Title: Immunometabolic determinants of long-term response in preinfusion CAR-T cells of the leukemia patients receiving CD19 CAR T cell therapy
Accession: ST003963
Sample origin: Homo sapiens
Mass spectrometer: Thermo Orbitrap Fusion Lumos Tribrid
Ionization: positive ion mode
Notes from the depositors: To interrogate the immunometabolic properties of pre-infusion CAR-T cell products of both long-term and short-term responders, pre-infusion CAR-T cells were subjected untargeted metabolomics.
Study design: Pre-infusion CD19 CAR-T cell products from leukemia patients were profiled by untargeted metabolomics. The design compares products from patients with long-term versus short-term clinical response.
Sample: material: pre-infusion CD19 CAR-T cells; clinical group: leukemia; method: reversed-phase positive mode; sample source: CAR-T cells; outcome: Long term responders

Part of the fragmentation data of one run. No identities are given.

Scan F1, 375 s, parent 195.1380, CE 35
|MZ|Abund|
|:-:|:-:|
|71.049|44|
|71.952|22|
|79.054|30|
|81.034|25|
|81.070|26|
|89.060|29|
|91.054|26|
|93.037|25|
|93.070|36|
|95.049|76|
|99.044|33|
|107.086|30|
|109.065|48|
|109.959|29|
|135.117|34|
|137.096|100|
|177.128|32|
|195.138|61|

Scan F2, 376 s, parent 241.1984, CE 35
|MZ|Abund|
|:-:|:-:|
|55.054|3|
|59.031|3|
|66.997|3|
|67.054|3|
|73.926|3|
|75.026|87|
|79.920|3|
|81.070|4|
|93.037|100|
|95.016|3|
|95.085|3|
|107.086|5|
|115.057|9|
|124.892|4|
|141.073|3|
|199.997|5|
|213.167|7|
|241.199|40|

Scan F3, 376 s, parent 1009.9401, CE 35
|MZ|Abund|
|:-:|:-:|
|178.280|16|
|794.409|20|
|907.492|18|
|988.036|13|
|988.137|19|
|988.238|23|
|988.336|35|
|988.437|28|
|988.539|37|
|998.538|14|
|998.738|22|
|1002.238|16|
|1002.341|14|
|1002.439|27|
|1002.540|22|
|1002.640|24|
|1002.744|16|
|1009.943|100|

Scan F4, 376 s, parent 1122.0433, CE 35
|MZ|Abund|
|:-:|:-:|
|204.135|10|
|326.172|11|
|631.343|8|
|794.408|15|
|907.491|18|
|1020.576|13|
|1084.833|10|
|1091.613|11|
|1098.593|9|
|1113.483|16|
|1113.601|12|
|1113.709|23|
|1113.822|21|
|1113.932|16|
|1114.044|26|
|1114.155|8|
|1120.268|7|
|1122.046|100|

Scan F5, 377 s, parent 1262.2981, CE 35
|MZ|Abund|
|:-:|:-:|
|204.135|13|
|326.172|15|
|631.342|11|
|794.407|16|
|795.411|11|
|907.494|10|
|1020.575|13|
|1091.614|17|
|1252.546|15|
|1252.669|15|
|1252.796|16|
|1252.923|32|
|1253.051|17|
|1253.175|24|
|1253.299|11|
|1253.428|11|
|1260.421|16|
|1262.302|100|

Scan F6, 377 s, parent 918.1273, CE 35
|MZ|Abund|
|:-:|:-:|
|204.135|20|
|794.407|44|
|891.670|24|
|898.487|43|
|898.579|86|
|898.675|36|
|898.761|37|
|898.854|27|
|898.940|20|
|907.490|37|
|908.035|31|
|908.126|26|
|908.218|39|
|908.494|24|
|911.307|20|
|911.582|39|
|911.947|21|
|918.132|100|

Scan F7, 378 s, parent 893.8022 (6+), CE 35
|MZ|Abund|
|:-:|:-:|
|178.285|24|
|225.098|15|
|388.162|5|
|776.475|5|
|811.990|4|
|812.494|4|
|885.524|5|
|886.029|5|
|890.300|7|
|890.462|7|
|890.801|13|
|890.964|6|
|891.134|9|
|893.803|100|
|898.708|5|
|977.092|5|
|993.570|5|
|1450.891|4|

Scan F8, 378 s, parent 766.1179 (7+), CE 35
|MZ|Abund|
|:-:|:-:|
|178.285|44|
|225.098|34|
|725.949|49|
|726.451|44|
|763.259|31|
|763.402|86|
|763.545|85|
|763.689|82|
|763.974|29|
|766.118|100|
|776.474|27|
|776.974|29|
|811.992|39|
|812.494|45|
|875.179|27|
|885.525|43|
|886.028|42|
|886.529|28|

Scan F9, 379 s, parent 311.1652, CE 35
|MZ|Abund|
|:-:|:-:|
|100.948|1|
|114.926|1|
|174.197|1|
|221.236|1|
|247.068|1|
|281.172|1|
|293.156|2|
|311.165|100|

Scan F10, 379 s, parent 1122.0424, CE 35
|MZ|Abund|
|:-:|:-:|
|204.135|17|
|794.406|24|
|907.487|20|
|1052.317|16|
|1082.835|13|
|1091.609|22|
|1097.829|15|
|1098.042|22|
|1098.594|18|
|1113.485|47|
|1113.598|21|
|1113.706|33|
|1113.821|42|
|1113.930|17|
|1114.040|16|
|1120.264|20|
|1120.490|16|
|1122.045|100|

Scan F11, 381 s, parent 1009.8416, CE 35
|MZ|Abund|
|:-:|:-:|
|794.413|22|
|907.495|23|
|956.295|19|
|980.934|19|
|988.033|29|
|988.235|31|
|988.342|27|
|988.537|44|
|988.642|24|
|998.538|26|
|998.835|21|
|998.939|19|
|1002.337|23|
|1002.541|52|
|1002.639|29|
|1002.745|29|
|1008.253|23|
|1009.844|100|

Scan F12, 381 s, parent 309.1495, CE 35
|MZ|Abund|
|:-:|:-:|
|60.088|2|
|68.885|3|
|73.070|3|
|92.089|3|
|241.147|3|
|255.771|3|
|309.150|100|
